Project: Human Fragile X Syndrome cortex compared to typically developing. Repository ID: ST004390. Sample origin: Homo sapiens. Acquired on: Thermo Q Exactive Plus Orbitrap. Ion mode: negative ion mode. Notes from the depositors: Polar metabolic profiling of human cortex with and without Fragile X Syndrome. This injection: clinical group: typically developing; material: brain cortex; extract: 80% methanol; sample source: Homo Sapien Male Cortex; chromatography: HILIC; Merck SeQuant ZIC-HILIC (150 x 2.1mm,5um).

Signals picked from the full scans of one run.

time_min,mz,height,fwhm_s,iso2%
5.52,187.041,8.7e7,17,1
5.52,186.045,2.2e7,17,-
5.52,221.012,7.4e6,3,4
5.52,115.020,5.9e5,20,-
5.52,76.969,5.0e5,18,-
5.56,129.038,9.3e5,10,-
5.59,116.070,4.8e5,16,-
5.64,166.053,7.2e5,58,-
5.66,217.083,7.2e6,34,-
5.68,89.023,5.0e7,6,-
5.68,135.030,1.5e6,20,-
5.71,112.050,1.6e6,11,-
5.71,91.099,5.2e5,6,-
5.73,176.056,5.8e5,14,-
5.76,131.090,8.2e5,14,-
5.76,116.070,7.6e5,10,-
5.76,268.077,5.5e5,21,-
5.78,267.074,5.0e6,21,-
5.80,128.034,2.7e7,26,1
5.83,89.023,2.6e7,7,-
5.87,882.871,8.9e6,21,5
5.87,148.043,2.1e6,20,5
5.87,98.099,4.3e5,10,-
5.90,112.050,1.8e6,13,-
5.90,106.040,1.1e6,6,-
5.92,948.917,2.9e6,30,-
5.95,203.082,4.7e6,19,1
5.97,819.875,2.1e7,30,4
5.97,881.875,1.5e6,30,-
5.97,91.099,1.1e6,24,-
5.99,94.979,1.8e6,29,-
5.99,102.055,5.3e5,4,-
6.02,90.026,7.3e5,14,-
6.11,192.033,2.5e6,43,1
6.11,94.979,2.1e6,12,-
6.11,199.072,7.9e5,23,-
6.11,855.851,4.7e5,23,-
6.14,89.023,1.7e7,9,-
6.14,124.990,1.2e6,6,-
6.14,112.050,1.2e6,14,-
6.14,76.969,7.2e5,6,-
6.14,166.053,6.1e5,7,-
6.16,947.787,5.0e5,22,-
6.19,146.045,1.2e6,20,-
6.26,163.060,8.2e5,7,-
6.31,945.874,2.5e6,19,9
6.31,112.050,1.3e6,13,-
6.31,189.040,8.1e5,17,-
6.31,102.055,5.6e5,13,-
6.31,90.026,5.2e5,9,-
6.33,166.053,6.6e5,9,-
6.35,89.023,1.4e7,9,-
6.35,124.990,5.1e6,17,5
6.35,126.904,2.2e6,22,-
6.48,89.023,1.3e7,9,-
6.48,243.062,7.5e5,18,-
6.50,166.053,6.1e5,43,-
6.60,89.023,1.3e7,7,-
6.60,116.071,1.2e7,20,-
6.60,102.055,5.9e5,6,-
6.62,344.067,6.3e5,17,6
6.67,151.025,3.2e7,24,-
6.67,108.019,6.5e5,24,-
6.67,106.040,6.3e5,29,-
6.67,325.042,4.1e5,13,-
6.69,152.022,5.2e5,20,-
6.69,173.007,4.4e5,22,-
6.72,152.995,1.3e6,17,-
6.72,129.018,4.2e5,4,-
6.76,89.023,1.3e7,7,-
6.76,102.055,5.9e5,10,-
6.79,76.969,9.6e5,50,-
6.81,191.019,3.9e5,26,-
6.84,94.979,2.5e6,39,-
6.84,129.018,4.8e5,17,-
6.84,282.085,4.9e5,19,2
6.86,89.023,1.2e7,7,-
6.86,112.050,1.3e6,14,-
6.86,219.098,5.8e5,33,-
6.88,114.055,5.8e6,19,-
6.91,102.055,6.7e5,9,-
6.93,172.957,6.3e5,56,-
6.93,145.061,5.3e5,20,-
6.93,90.026,5.0e5,42,-
6.95,202.048,6.0e5,22,-
6.98,354.032,1.1e6,13,6
6.98,179.055,1.0e6,17,6
6.98,259.130,8.6e5,20,-
6.98,383.123,1.5e6,12,3
7.00,180.066,1.6e7,17,-
7.00,216.099,7.0e5,17,-
7.00,149.045,4.6e5,17,-
7.03,105.018,1.7e6,19,-
7.03,245.114,9.4e5,31,7
7.03,222.044,8.6e5,16,5
7.03,311.116,5.6e5,13,-
7.03,401.157,4.4e5,17,4
7.05,175.072,1.2e6,24,-
7.05,265.074,1.1e6,13,2
7.07,151.060,2.1e6,20,-
